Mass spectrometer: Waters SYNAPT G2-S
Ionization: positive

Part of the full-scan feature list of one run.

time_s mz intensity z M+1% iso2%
88 311.073 7.5e3 1 15 -
88 327.047 4.9e3 1 14 12
88 148.075 4.8e3 - - -
88 289.115 4.3e3 - - -
88 305.088 3.4e3 1 25 -
89 252.120 6.6e3 - - -
89 166.123 3.0e3 - - -
90 161.107 1.0e4 1 14 -
90 255.065 7.2e3 1 23 -
90 184.097 5.4e3 1 12 -
91 136.062 4.3e4 1 7 -
91 268.103 1.5e4 1 12 -
91 316.211 4.1e3 1 24 -
92 361.364 1.5e4 - - -
92 155.081 3.4e3 - - -
93 144.081 2.3e4 1 10 -
93 304.299 4.7e3 - - -
94 458.470 4.6e3 1 40 -
94 514.532 4.5e3 - - -
94 210.184 3.1e3 - - -
99 332.330 9.2e4 1 22 -
99 360.361 6.4e4 - - -
99 139.050 5.4e4 - - -
99 150.077 3.3e3 - - -
104 289.046 3.8e3 - - -
104 140.053 3.4e3 - - -
104 150.054 3.4e3 - - -
107 151.061 3.9e3 1 14 -
113 116.107 7.0e3 1 9 -
115 177.101 1.7e4 1 14 -
116 184.063 9.0e3 - - -
117 149.107 2.1e4 1 10 -
119 130.122 1.7e4 1 9 -
119 142.086 4.3e3 - - -
119 104.107 3.4e3 - - -
120 222.019 5.8e3 1 10 -
120 112.112 4.4e3 - - -
120 183.112 3.2e3 - - -
121 114.066 1.3e5 1 4 -
122 227.124 5.4e3 1 14 -
125 121.064 3.7e3 - - -
127 166.086 6.1e3 1 18 -
128 258.107 6.9e3 1 21 -
128 150.054 5.5e3 - - -
129 112.050 1.5e4 1 6 -
129 130.065 7.4e3 1 13 -
129 180.101 7.2e3 1 14 -
129 610.181 4.4e3 - - -
129 336.069 3.1e3 - - -
131 166.072 1.1e5 1 7 1
131 366.153 1.3e4 1 23 -
131 275.109 7.6e3 1 11 6
131 149.045 7.1e3 - - -
131 519.110 5.1e3 1 32 9
131 297.057 5.1e3 1 14 10
131 259.078 4.1e3 - - -
131 300.216 4.1e3 - - -
131 238.104 3.9e3 - - -
132 457.087 9.7e3 1 24 -
132 187.122 3.0e3 1 22 -
133 190.049 1.5e4 1 14 -
133 269.074 4.9e3 1 26 -
133 146.117 3.6e3 - - -
134 172.039 3.2e3 1 13 -
135 441.113 6.4e3 1 22 -
135 144.044 5.4e3 - - -
136 180.087 3.0e3 - - -
137 174.148 3.1e3 - - -
139 137.045 1.1e4 - - -
139 126.066 5.5e3 - - -
139 436.158 5.1e3 - - -
139 383.111 3.6e3 - - -
139 226.082 3.2e3 - - -
139 170.092 3.0e3 - - -
140 243.101 5.8e3 - - -
141 200.127 9.0e3 1 13 -
144 226.037 4.3e3 1 12 -
144 271.092 3.6e3 - - -
145 131.049 6.8e3 1 10 -
145 103.054 3.5e3 1 14 -
146 139.050 5.1e3 1 12 -
147 130.122 8.5e3 1 10 -
147 112.112 4.5e3 1 10 -
147 273.074 4.0e3 1 20 -
147 410.179 3.0e3 1 30 -
151 317.094 6.3e3 1 12 -
151 475.136 3.7e3 - - -
152 160.075 3.3e3 - - -
153 686.198 4.3e3 1 48 -
158 684.199 8.2e3 1 71 -
158 758.217 7.9e3 1 69 64
158 832.236 5.0e3 1 84 79
162 170.081 3.6e3 1 18 -
163 297.143 4.3e3 1 17 -
163 279.132 4.2e3 1 20 -
163 149.107 4.0e3 1 18 9
163 175.122 3.1e3 1 21 -
164 159.051 8.5e3 - - -
164 334.120 7.0e3 1 13 -
164 377.144 5.9e3 - - -
164 176.077 5.1e3 - - -
165 492.163 3.9e3 1 25 -
165 650.206 3.6e3 1 25 -
168 118.065 8.7e3 1 10 -
169 105.033 1.1e4 - - -
169 180.065 5.4e3 1 14 -
171 270.169 3.3e3 - - -
172 447.090 8.2e3 1 20 -
172 150.091 6.9e3 - - -
173 271.059 7.2e3 1 20 -
177 130.064 9.2e3 1 10 -
177 233.091 3.1e3 1 13 -
181 138.054 2.8e4 1 8 -
181 160.133 9.8e3 1 10 -
185 448.048 3.2e3 - - -
186 444.054 5.1e3 1 28 110
186 499.054 4.2e3 1 24 73
187 338.049 4.1e3 - - -
187 497.057 3.1e3 - - -
187 340.046 3.1e3 - - -
187 150.077 2.9e3 - - -
192 316.210 4.6e3 1 24 -
192 124.075 4.0e3 1 11 -
192 245.112 3.6e3 - - -
194 137.045 7.8e3 - - -
196 116.107 2.3e4 1 8 -
202 366.153 1.4e4 1 20 4
202 146.117 5.1e3 1 11 -
202 232.154 5.0e3 1 15 -
202 187.122 3.3e3 1 22 -
202 190.122 3.1e3 - - -
204 319.125 1.6e4 1 16 -
204 263.138 9.7e3 1 16 -
204 335.099 9.0e3 1 18 8
204 116.070 4.1e3 1 9 -
205 280.164 9.2e3 - - -
205 279.133 7.7e3 1 21 -
205 493.279 6.7e3 1 32 8
205 237.122 4.5e3 - - -
206 374.252 1.0e4 1 19 -
206 175.122 5.9e3 1 19 -
206 301.211 4.3e3 1 14 -
206 251.138 3.5e3 1 21 -
208 257.079 4.5e3 1 25 20
208 152.056 3.2e3 - - -
216 436.158 3.4e3 1 18 -
216 243.101 3.2e3 1 24 -
217 519.111 3.4e3 1 23 -
220 165.102 1.5e4 1 13 -
223 158.117 4.8e5 1 7 1
223 180.099 8.4e3 1 12 -
225 447.090 5.5e3 1 27 7
225 271.059 4.9e3 - - -
229 110.060 5.7e3 - - -
230 132.102 6.0e3 1 12 -
231 150.077 1.3e4 1 10 -
231 282.119 1.0e4 1 19 -
234 120.080 6.4e3 1 10 -
239 206.044 9.5e3 1 12 -
239 196.073 7.4e3 1 11 -
239 315.227 3.1e3 1 21 -
240 301.211 1.0e4 1 16 -
240 188.070 4.1e3 1 17 -
244 182.057 1.7e4 1 9 8
244 166.084 1.4e4 1 9 -
246 285.075 5.7e3 1 20 -
247 287.196 2.2e4 1 17 3
247 461.106 4.0e3 1 23 5
248 431.095 3.1e4 1 21 4
250 255.064 3.2e4 1 14 2
251 144.102 1.1e6 1 6 1
251 152.057 3.4e3 - - -
253 118.086 3.7e4 1 6 -
254 202.118 4.4e3 1 12 -
256 330.059 1.1e4 1 14 2
256 220.117 1.0e4 1 11 -
256 202.107 3.1e3 - - -
257 148.133 8.1e3 1 8 -
257 126.091 6.1e3 1 9 -
261 104.107 2.4e4 1 8 -
261 271.059 5.3e3 1 21 -
262 126.022 6.0e4 - - -
262 501.064 2.4e4 1 12 21
262 376.050 2.1e4 1 9 14
262 251.036 2.0e4 1 5 9
262 626.078 1.8e4 1 19 24
262 751.093 1.5e4 1 34 29
262 108.011 8.3e3 1 4 8
262 688.585 4.9e3 1 59 16
262 813.599 3.5e3 1 76 34
262 447.090 3.4e3 1 20 -
263 257.080 1.1e4 1 14 -
263 340.102 4.3e3 1 21 -
263 773.075 4.2e3 1 19 32
264 195.112 6.7e3 1 17 -
264 303.070 4.6e3 1 16 -
265 176.164 4.3e4 1 9 -
266 140.070 2.8e4 1 9 1
266 127.039 1.8e4 1 7 -
266 171.149 4.8e3 - - -
267 255.065 3.9e3 - - -
267 431.096 3.5e3 1 24 -
268 137.071 2.4e5 1 7 -
269 514.533 3.1e3 1 39 10
270 144.102 5.1e4 1 7 1
270 132.102 3.5e4 1 7 -
270 158.117 5.9e3 1 7 -
271 332.331 5.7e4 1 23 3
271 360.362 3.6e4 1 26 4
271 346.221 5.7e3 1 17 -
272 325.052 4.5e3 1 15 -
272 304.299 4.2e3 - - -
273 160.097 6.6e3 - - -
273 260.149 3.4e3 1 18 -
275 142.122 3.2e4 1 9 -
275 109.076 1.7e4 1 8 -
275 126.102 8.0e3 - - -
278 138.055 3.3e5 1 6 1
278 229.154 2.4e4 1 13 1
278 226.155 4.6e3 - - -
278 209.128 3.6e3 - - -
280 176.011 1.8e4 1 7 7
280 132.021 9.3e3 1 2 5
280 341.026 3.5e3 1 13 -
281 122.071 1.8e4 1 6 -
281 144.048 1.4e4 1 9 -
281 378.982 1.2e4 1 13 16
281 265.111 7.2e3 1 17 47
282 201.934 6.3e3 - - -
282 176.875 4.9e3 - - -
282 225.970 4.5e3 1 15 23
292 528.847 4.1e5 1 8 42
292 626.824 3.8e5 1 10 51
292 332.894 3.2e5 1 5 25
292 234.917 2.4e5 1 3 17
292 136.940 2.2e5 1 2 11
292 430.871 1.1e5 1 7 31
292 822.779 8.7e4 1 14 65
292 724.801 5.2e4 1 14 57
292 630.821 3.5e4 1 11 11
292 532.844 2.4e4 1 10 9
292 826.776 1.4e4 - - -
292 728.798 7.5e3 1 15 15
292 336.891 7.2e3 1 8 -
292 434.867 5.0e3 1 9 8
292 238.914 3.5e3 - - -
295 691.817 6.1e3 - - -
295 693.816 4.0e3 - - -
295 593.840 3.3e3 1 13 47
296 176.875 5.3e3 - - -
296 299.911 3.9e3 - - -
297 201.934 1.2e4 1 4 20
301 267.110 3.0e3 1 16 -
303 360.362 2.2e4 1 27 -
303 198.053 8.2e3 1 9 12
305 332.331 3.7e4 1 24 4
305 160.097 4.9e3 1 10 -
305 364.904 4.6e3 1 10 28
308 204.123 3.3e4 1 8 1
308 230.125 1.2e4 - - -
308 188.103 7.1e3 - - -
308 257.080 6.2e3 - - -
308 229.154 5.7e3 1 13 -
308 471.068 4.0e3 1 17 -
308 145.050 3.1e3 1 12 9
309 174.124 6.0e4 1 8 1
309 144.102 3.6e3 1 13 -
309 130.086 3.1e3 1 12 -
311 248.149 3.4e3 1 14 -
312 126.022 1.1e4 1 5 -
316 185.960 3.3e3 - - -
317 211.069 3.0e3 - - -
318 233.051 1.1e4 1 10 -
318 284.972 1.0e4 1 9 9
318 448.977 6.5e3 1 11 -
318 202.969 4.8e3 - - -
318 344.984 3.8e3 - - -
318 120.966 3.1e3 - - -
319 530.980 7.6e3 1 18 10
319 776.990 5.0e3 1 22 11
319 694.986 4.9e3 1 22 12
319 612.983 4.5e3 1 16 -
319 784.977 4.3e3 1 19 -
319 702.973 3.5e3 1 16 -
319 620.970 3.0e3 - - -
321 595.973 2.9e3 1 19 -
322 515.006 3.1e5 1 10 2
322 843.019 1.9e5 1 17 4
322 761.015 1.5e5 1 16 4
322 679.012 1.5e5 1 13 3
322 597.009 1.3e5 1 12 3
322 802.016 8.9e3 1 11 -
322 843.519 5.5e3 1 23 -
322 666.067 4.2e3 1 17 -
322 802.517 3.6e3 - - -
323 268.998 3.3e5 1 5 1
323 186.995 2.7e5 1 3 1
323 433.003 2.4e5 1 8 2
323 104.992 1.8e5 1 2 -
323 351.001 3.0e4 1 8 -
323 174.050 1.3e4 1 7 -
323 338.056 9.9e3 1 12 -
323 584.064 7.3e3 1 16 -
323 748.070 4.1e3 1 27 -
323 830.073 3.9e3 - - -
323 502.061 3.9e3 1 13 -
325 834.512 5.9e3 1 15 -
325 160.034 4.7e3 - - -
325 324.040 4.2e3 - - -
325 570.048 3.5e3 - - -
325 793.512 3.3e3 - - -
326 169.986 1.1e5 1 3 4
326 579.999 9.7e4 1 11 6
326 333.991 9.5e4 1 6 -
326 497.996 4.5e4 1 11 6
326 826.008 4.0e4 1 19 9
326 251.988 4.0e4 - - -
326 662.002 3.7e4 1 16 8
326 744.005 3.6e4 1 16 8
326 415.994 1.8e4 - - -
326 808.999 1.5e4 1 21 11
326 126.022 3.1e3 - - -
326 727.999 2.9e3 - - -
327 321.116 3.6e3 - - -
328 128.953 4.1e3 - - -
328 185.030 3.1e3 - - -
329 428.188 6.7e3 1 20 -
329 450.169 3.1e3 1 17 -
330 248.149 3.6e3 1 11 -
332 277.089 6.3e3 1 13 9
337 204.134 1.3e4 1 10 -
341 360.068 5.3e3 1 17 -
341 411.162 3.8e3 - - -
341 184.037 3.6e3 1 14 -
342 338.087 5.1e4 1 15 3
342 162.055 2.1e4 1 12 1
342 376.042 3.4e3 1 22 -
344 127.039 3.7e4 1 5 -
344 325.052 2.0e4 1 13 2
344 303.071 9.3e3 1 14 4
344 363.008 8.3e3 1 11 8
344 347.034 6.1e3 - - -
344 149.021 5.7e3 - - -
344 341.026 5.6e3 1 11 -
344 270.181 5.5e3 1 15 -
345 311.160 1.8e4 1 18 2
345 123.055 4.4e3 - - -
346 285.155 5.2e3 1 19 -
347 240.123 4.6e3 1 14 -
349 293.122 3.4e3 1 23 -
351 271.140 3.8e4 1 11 1
351 245.161 1.2e4 1 11 2
353 241.154 9.3e3 - - -
353 211.069 7.4e3 1 9 -
353 130.050 4.2e3 - - -
354 198.087 6.5e3 1 14 -
355 110.071 3.8e3 - - -
357 143.081 2.3e5 1 6 1
357 165.063 1.0e4 1 9 -
357 207.113 8.6e3 1 13 -
357 281.149 4.3e3 1 22 -
357 101.071 4.2e3 - - -
359 160.108 1.1e4 1 11 -
362 184.037 3.7e3 1 18 -
363 338.087 1.1e5 1 15 3
363 162.055 4.6e4 1 10 1
363 360.068 6.2e3 1 14 -
363 223.107 6.1e3 1 13 -
363 376.042 5.9e3 1 21 9
363 285.155 3.4e3 1 16 -
366 215.139 3.8e3 - - -
367 152.057 5.6e3 - - -
369 271.140 3.1e4 1 13 -
380 162.112 4.0e5 1 6 1
380 103.039 2.2e4 1 6 -
380 102.091 6.2e3 - - -
380 447.091 3.6e3 1 27 -
382 132.076 1.1e5 1 4 1
382 263.145 3.3e3 1 12 -
384 152.056 7.2e3 - - -
389 226.107 1.2e4 - - -
389 241.154 7.5e3 - - -
389 290.149 5.2e3 1 20 -
389 168.051 4.5e3 - - -
390 190.143 3.8e3 1 10 -
391 144.102 6.3e3 1 11 -
393 297.144 9.9e5 1 13 2
393 192.101 2.5e4 1 12 -
393 253.154 1.1e4 1 18 -
393 255.133 9.1e3 1 13 -
393 210.112 7.3e3 1 11 -
393 164.070 3.3e3 1 10 -
394 447.090 5.6e3 1 23 4
394 194.117 4.3e3 1 12 -
394 190.118 4.1e3 - - -
394 118.061 3.7e3 - - -
394 126.054 2.9e3 1 8 -
397 104.070 3.4e3 - - -
398 146.092 8.7e4 1 6 1
398 344.205 4.6e3 1 15 -
